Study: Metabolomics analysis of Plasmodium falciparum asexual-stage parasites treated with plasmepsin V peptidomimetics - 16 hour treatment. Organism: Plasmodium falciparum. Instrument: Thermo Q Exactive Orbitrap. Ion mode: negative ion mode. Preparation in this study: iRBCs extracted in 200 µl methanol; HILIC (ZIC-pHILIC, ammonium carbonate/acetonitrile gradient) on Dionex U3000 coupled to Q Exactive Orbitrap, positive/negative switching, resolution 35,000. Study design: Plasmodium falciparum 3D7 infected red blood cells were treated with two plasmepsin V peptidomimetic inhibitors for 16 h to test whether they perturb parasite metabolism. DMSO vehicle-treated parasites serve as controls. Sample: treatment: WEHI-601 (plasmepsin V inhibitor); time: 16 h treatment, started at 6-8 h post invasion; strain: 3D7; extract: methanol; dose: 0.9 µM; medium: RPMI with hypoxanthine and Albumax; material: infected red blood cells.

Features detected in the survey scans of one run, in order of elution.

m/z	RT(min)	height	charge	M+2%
176.917	18.61	5.1e4	-	-
552.298	18.61	4.6e4	-	-
406.015	18.61	4.5e4	-	-
323.128	18.63	1.6e5	1	-
352.833	18.63	1.1e5	-	-
173.009	18.63	9.8e4	-	-
330.852	18.63	8.7e4	-	-
336.859	18.63	7.5e4	-	-
246.977	18.63	6.7e4	-	-
180.943	18.63	5.5e4	-	-
488.760	18.63	4.6e4	-	-
152.918	18.64	2.5e5	-	-
314.877	18.64	9.3e4	-	-
404.044	18.64	8.8e4	1	-
138.971	18.66	2.4e5	-	-
254.865	18.66	9.9e4	-	-
232.874	18.66	7.1e4	-	-
450.801	18.66	5.6e4	-	-
472.786	18.66	5.3e4	-	-
218.905	18.68	8.3e4	-	-
208.884	18.68	6.3e4	-	-
136.953	18.68	4.5e4	-	-
136.940	18.69	5.6e4	-	-
308.047	18.71	8.4e4	-	-
208.938	18.71	6.0e4	-	-
240.879	18.71	4.5e4	-	-
96.963	18.73	6.2e4	-	-
158.935	18.76	1.3e5	-	-
216.919	18.78	2.2e5	-	-
174.909	18.78	1.3e5	-	-
315.157	18.78	5.2e4	-	-
90.971	18.79	1.5e5	-	-
238.901	18.83	5.1e4	-	-
175.025	18.90	4.5e4	-	-
422.088	19.00	2.1e5	1	6
304.079	19.06	1.2e5	1	-
90.971	19.23	1.6e5	-	-
240.891	19.32	5.1e4	-	-
158.944	19.37	1.0e5	-	-
216.929	19.40	8.6e4	-	-
274.867	19.40	4.6e4	-	-
136.962	19.48	7.4e4	-	-
261.138	19.48	5.4e4	-	-
288.157	19.48	4.8e4	-	-
325.185	19.50	5.2e4	-	-
204.914	19.60	1.1e5	-	-
118.952	19.65	6.0e4	-	-
208.894	19.67	6.0e4	-	-
308.058	19.67	4.7e4	-	-
90.971	19.68	2.0e5	-	-
184.968	19.68	8.5e4	-	-
489.305	19.72	1.2e5	-	-
548.313	19.72	4.7e4	-	-
515.330	19.79	1.6e5	1	-
488.309	19.79	9.7e4	-	-
579.028	19.82	1.2e5	-	-
172.958	19.82	7.5e4	-	-
122.968	19.84	8.5e4	-	-
569.266	19.84	6.0e4	-	-
100.986	19.95	1.9e5	-	-
328.059	20.04	4.6e4	-	-
224.917	20.04	4.5e4	-	-
473.312	20.05	5.1e4	-	-
192.920	20.09	1.6e5	-	-
140.978	20.12	6.4e4	-	-
360.972	20.12	6.2e4	-	-
188.940	20.12	6.1e4	-	-
90.971	20.16	2.1e5	-	-
258.893	20.34	6.6e4	-	-
90.971	20.56	2.6e5	-	-
417.236	20.63	8.0e4	1	-
96.970	20.64	2.8e5	-	-
320.063	20.69	1.1e5	1	-
152.927	20.71	2.2e5	-	-
136.949	20.73	5.2e4	-	-
90.971	20.83	2.8e5	-	-
96.970	20.86	2.6e5	-	-
100.986	20.86	1.7e5	-	-
246.942	20.86	8.6e4	-	-
222.915	20.96	1.9e5	-	-
192.910	21.08	1.0e5	-	-
188.955	21.08	5.6e4	-	-
262.907	21.08	4.7e4	-	-
88.988	21.13	5.7e4	-	-
249.146	21.32	7.2e4	-	-
100.986	21.35	1.6e5	-	-
196.976	21.49	4.8e4	-	-
140.966	21.51	7.0e4	-	-
306.167	21.56	5.4e4	1	-
256.891	21.71	1.7e5	1	-
226.896	21.78	6.6e4	-	-
286.934	21.78	6.1e4	-	-
302.898	21.78	5.0e4	-	-
340.841	21.90	6.6e4	-	-
398.825	21.99	1.1e5	-	-
317.874	21.99	6.4e4	-	-
271.023	22.01	9.6e4	-	-
171.075	22.01	5.0e4	-	-
205.051	22.02	2.8e5	1	-
189.073	22.04	8.8e4	1	18
251.042	22.04	5.7e4	-	-
267.008	22.06	5.2e4	-	-
158.925	22.09	1.0e5	-	-
408.929	22.09	9.4e4	1	-
430.910	22.09	4.8e4	-	-
260.874	22.11	2.2e5	-	-
276.839	22.11	5.3e4	-	-
146.921	22.11	5.1e4	-	-
90.971	22.14	2.7e5	-	-
294.849	22.14	8.8e4	-	-
100.986	22.28	1.1e5	-	-
100.986	22.54	1.1e5	-	-
203.089	22.64	6.5e4	1	18
265.057	22.64	4.9e4	-	-
219.067	22.66	2.0e5	1	-
281.023	22.68	5.6e4	-	-
285.038	22.69	7.7e4	-	-
172.970	23.07	9.8e4	-	-
94.981	23.12	1.5e5	-	-
96.970	23.17	2.0e5	-	-
94.993	23.17	8.8e4	-	-
94.981	23.24	1.5e5	-	-
250.948	23.28	5.6e4	-	-
94.993	23.38	9.8e4	-	-
94.981	23.50	1.5e5	-	-
120.972	23.71	6.1e4	-	-
96.960	23.79	7.3e4	-	-
293.065	24.02	4.8e4	-	-
213.085	24.03	7.1e4	-	-
251.094	24.03	4.6e4	-	-
385.163	24.07	6.0e4	-	-
303.030	24.07	5.3e4	-	-
309.030	24.07	5.2e4	-	-
131.083	24.08	1.7e5	1	-
295.034	24.08	1.1e5	-	-
195.087	24.10	1.8e5	-	-
271.082	24.10	8.7e4	-	-
347.217	24.10	6.6e4	1	-
94.993	24.70	1.1e5	-	-
226.896	24.86	7.7e4	-	-
96.960	25.36	5.5e4	-	-
168.961	25.72	9.9e4	-	-
94.993	25.80	9.6e4	-	-
94.993	26.15	7.1e4	-	-
229.888	26.39	4.9e4	-	-
222.930	26.40	7.0e4	1	-
190.919	26.46	2.4e5	-	-
164.940	26.46	1.9e5	-	-
148.962	26.46	1.5e5	-	-
238.908	26.46	7.6e4	-	-
134.961	26.46	6.8e4	-	-
249.884	26.78	5.5e4	-	-
256.891	27.13	2.2e5	-	-
232.896	27.14	8.0e4	-	-
188.955	27.16	6.3e4	-	-
252.892	27.18	7.5e4	-	-
322.862	27.20	7.9e4	-	-
296.884	27.20	6.3e4	-	-
280.906	27.20	4.7e4	-	-
285.878	27.21	6.6e4	-	-
244.905	27.21	5.8e4	-	-
180.958	27.25	8.2e4	-	-
388.834	27.25	5.3e4	-	-
305.875	27.26	5.4e4	-	-
247.911	27.28	6.5e4	2	-
338.861	27.28	5.5e4	-	-
196.936	27.28	4.6e4	-	-
262.907	27.30	2.7e5	-	-
288.887	27.30	2.3e5	1	-
255.901	27.30	1.9e5	-	-
116.929	27.30	1.8e5	-	-
235.905	27.30	1.6e5	-	-
306.898	27.30	1.4e5	-	-
308.883	27.30	1.4e5	-	-
341.869	27.30	1.0e5	-	-
246.930	27.30	8.4e4	-	-
202.919	27.30	6.0e4	-	-
300.894	27.30	6.0e4	2	-
204.913	27.30	5.1e4	-	-
368.871	27.30	5.0e4	-	-
227.916	27.30	4.7e4	-	-
361.865	27.33	9.3e4	-	-
394.851	27.35	2.7e5	1	-
434.844	27.35	1.4e5	1	-
414.847	27.35	7.1e4	1	40
258.909	27.37	1.0e5	-	-
447.834	27.37	7.5e4	-	-
333.883	27.37	5.7e4	-	-
467.830	27.37	5.3e4	-	-
303.903	27.37	4.9e4	2	-
250.921	27.37	4.7e4	-	-
344.878	27.38	2.4e5	1	-
397.860	27.38	1.5e5	1	-
238.913	27.38	1.2e5	-	-
606.780	27.38	5.6e4	-	-
347.886	27.40	2.6e5	1	-
364.874	27.40	1.9e5	1	-
311.892	27.40	1.9e5	-	-
500.816	27.40	1.5e5	1	-
417.856	27.40	1.5e5	-	-
450.842	27.40	1.1e5	-	-
503.824	27.40	6.8e4	-	-
389.875	27.42	5.8e4	-	-
146.966	27.47	8.3e4	-	-
109.041	27.50	5.6e4	-	-
136.052	27.50	4.8e4	-	-
172.958	27.54	6.5e4	-	-
312.011	27.54	6.3e4	-	-
370.873	27.54	5.7e4	-	-
224.916	27.57	6.6e4	-	-
436.845	27.59	6.6e4	-	-
158.944	27.59	5.6e4	-	-
264.909	27.60	6.1e4	-	-
590.816	27.65	6.2e4	-	-
348.387	27.65	5.8e4	-	-
236.106	27.65	5.5e4	-	-
484.850	27.67	2.2e5	-	-
824.727	27.67	2.2e5	-	-
314.900	27.67	5.3e4	-	-
170.997	27.67	5.2e4	-	-
559.815	27.67	4.7e4	-	-
246.942	27.67	4.5e4	-	-
353.889	27.67	4.5e4	-	-
171.139	27.68	2.1e5	-	-
112.986	27.68	2.0e5	-	-
263.134	27.68	1.4e5	-	-
199.007	27.68	1.2e5	-	-
401.871	27.68	7.7e4	-	-
262.141	27.68	6.4e4	-	-
335.900	27.68	5.3e4	-	-
182.989	27.68	5.0e4	-	-
183.139	27.68	5.0e4	-	-
908.708	27.68	5.0e4	-	-
389.877	27.68	4.9e4	-	-
714.480	27.68	4.7e4	-	-
96.970	27.70	1.4e5	-	-
185.155	27.70	1.2e5	-	-
652.789	27.70	7.0e4	-	-
180.926	27.70	5.0e4	-	-
185.972	27.70	4.8e4	-	-
718.763	27.71	1.2e5	-	-
930.692	27.71	1.1e5	-	-
802.744	27.71	7.1e4	-	-
307.085	27.71	6.4e4	-	-
305.087	27.71	6.3e4	-	-
462.869	27.71	5.4e4	-	-
107.987	27.71	5.4e4	-	-
216.981	27.71	4.7e4	-	-
531.255	27.73	2.2e5	1	106
137.024	27.73	1.3e5	-	-
257.176	27.73	8.1e4	-	-
126.905	27.73	5.3e4	-	-
160.965	27.73	4.9e4	-	-
96.977	27.73	4.6e4	-	-
168.050	27.74	8.0e4	-	-
546.824	27.76	1.9e5	-	-
250.037	27.76	1.2e5	-	-
286.178	27.76	1.0e5	-	-
167.058	27.76	7.5e4	-	-
290.030	27.76	6.7e4	-	-
129.056	27.76	6.5e4	-	-
228.957	27.76	6.2e4	-	-
492.871	27.78	1.5e5	-	-
488.877	27.78	1.1e5	-	-
225.124	27.78	9.6e4	-	-
451.225	27.78	7.2e4	-	-
248.582	27.79	8.5e4	-	-
695.510	27.79	7.7e4	-	-
314.270	27.79	7.5e4	-	-
327.180	27.79	7.1e4	-	-
251.165	27.79	6.5e4	-	-
377.983	27.79	6.5e4	-	-
356.904	27.81	1.4e5	-	-
189.943	27.81	7.7e4	-	-
211.134	27.81	6.7e4	-	-
220.147	27.82	1.5e5	-	-
236.174	27.82	4.7e4	-	-
207.150	27.84	2.4e5	-	-
225.197	27.84	1.8e5	-	-
225.117	27.84	1.6e5	-	-
451.208	27.84	1.2e5	-	-
451.244	27.84	1.2e5	-	-
292.191	27.84	9.2e4	-	-
513.455	27.84	4.6e4	-	-
235.121	27.85	1.8e5	-	-
96.970	27.85	1.8e5	-	-
287.161	27.85	1.7e5	-	-
121.030	27.85	1.3e5	-	-
632.174	27.85	1.3e5	-	-
155.083	27.85	9.5e4	-	-
453.301	27.85	8.3e4	-	-
188.931	27.85	4.7e4	-	-
145.123	27.87	2.1e5	-	-
378.886	27.87	1.5e5	-	-
246.150	27.87	9.7e4	-	-
154.087	27.87	8.3e4	-	-
495.324	27.88	2.4e5	-	-
168.005	27.88	9.3e4	-	-
95.980	27.88	8.9e4	-	-
96.988	27.88	7.6e4	-	-
268.924	27.90	2.4e5	-	-
490.874	27.90	1.8e5	-	-
91.022	27.90	1.7e5	-	-
284.268	27.90	7.2e4	-	-
392.290	27.90	5.4e4	-	-
193.051	27.90	5.3e4	-	-
242.082	27.90	5.1e4	-	-
494.868	27.90	5.1e4	-	-
206.047	27.91	1.8e5	-	-
225.142	27.91	1.2e5	-	-
206.155	27.91	9.9e4	-	-
223.134	27.91	5.9e4	-	-
269.212	27.93	9.4e4	-	-
133.066	27.94	1.0e5	-	-
160.077	27.94	9.7e4	-	-
570.268	27.94	8.8e4	-	-
237.124	27.96	2.3e5	-	-
91.022	27.96	2.0e5	-	-
271.228	27.96	5.1e4	-	-
209.155	27.96	4.6e4	-	-
239.067	27.98	1.6e5	-	-
440.888	27.98	8.1e4	-	-
725.260	27.98	6.5e4	-	-
152.035	27.98	5.9e4	-	-
135.945	27.99	2.4e5	-	-
338.245	27.99	1.8e5	-	-
225.131	27.99	1.7e5	-	-
233.155	27.99	1.6e5	-	-
221.155	27.99	1.6e5	-	-
213.161	27.99	1.4e5	-	-
663.259	27.99	1.1e5	-	-
212.075	28.01	2.7e5	-	-
382.207	28.01	6.9e4	-	-
313.238	28.01	6.4e4	-	-
122.963	28.01	4.5e4	-	-
198.060	28.02	2.0e5	-	-
229.171	28.02	1.5e5	-	-
512.346	28.02	1.2e5	-	-
325.275	28.02	5.2e4	-	-
225.191	28.04	1.8e5	-	-
558.298	28.04	1.6e5	-	-
792.543	28.04	1.2e5	-	-
779.524	28.04	6.4e4	-	-
601.257	28.05	2.3e5	-	-
269.249	28.05	2.0e5	-	-
623.240	28.05	1.4e5	-	-
717.486	28.05	8.6e4	-	-
171.103	28.05	6.5e4	-	-
853.207	28.05	4.9e4	-	-
225.138	28.07	2.8e5	-	-
764.509	28.07	2.7e5	-	-
482.331	28.07	2.1e5	-	-
397.226	28.07	5.1e4	-	-
225.179	28.08	2.1e5	-	-
867.448	28.08	1.3e5	-	-
112.833	28.08	1.2e5	-	-
233.103	28.08	5.5e4	-	-
805.446	28.10	2.2e5	-	-
309.174	28.10	2.1e5	-	-
641.277	28.10	1.8e5	-	-
784.467	28.10	1.7e5	-	-
100.982	28.10	7.2e4	-	-
929.448	28.10	6.9e4	-	-
225.205	28.11	1.9e5	-	-
846.469	28.11	1.4e5	-	-
283.227	28.11	1.1e5	-	-
353.200	28.13	1.2e5	-	-
128.333	28.13	6.1e4	-	-
130.087	28.13	5.5e4	-	-
791.538	28.14	2.8e5	-	-
619.295	28.14	2.8e5	-	-
232.044	28.14	2.8e5	-	-
597.312	28.14	2.7e5	-	-
823.481	28.14	2.7e5	1	-
265.148	28.14	2.6e5	-	-
134.047	28.14	2.6e5	-	-
165.019	28.14	2.0e5	-	-
122.000	28.14	1.9e5	-	-
482.829	28.14	1.2e5	-	-
453.301	28.14	1.0e5	-	-
487.270	28.14	9.8e4	-	-
115.076	28.14	8.4e4	-	-
215.165	28.14	7.7e4	-	-
168.050	28.14	7.3e4	-	-
246.150	28.14	5.1e4	-	-
965.669	28.16	2.6e5	-	-
749.492	28.16	2.0e5	1	-
101.061	28.16	1.4e5	-	-
96.988	28.16	8.1e4	-	-
451.415	28.17	2.0e5	-	-
230.155	28.17	1.5e5	-	-
717.485	28.17	1.3e5	-	-
713.476	28.19	2.2e5	-	-
271.228	28.19	6.6e4	-	-
496.302	28.20	2.7e5	1	-
241.217	28.20	2.7e5	-	-
298.156	28.20	2.3e5	-	-
123.902	28.20	2.3e5	-	-
125.900	28.20	1.7e5	-	-
281.249	28.20	1.4e5	-	-
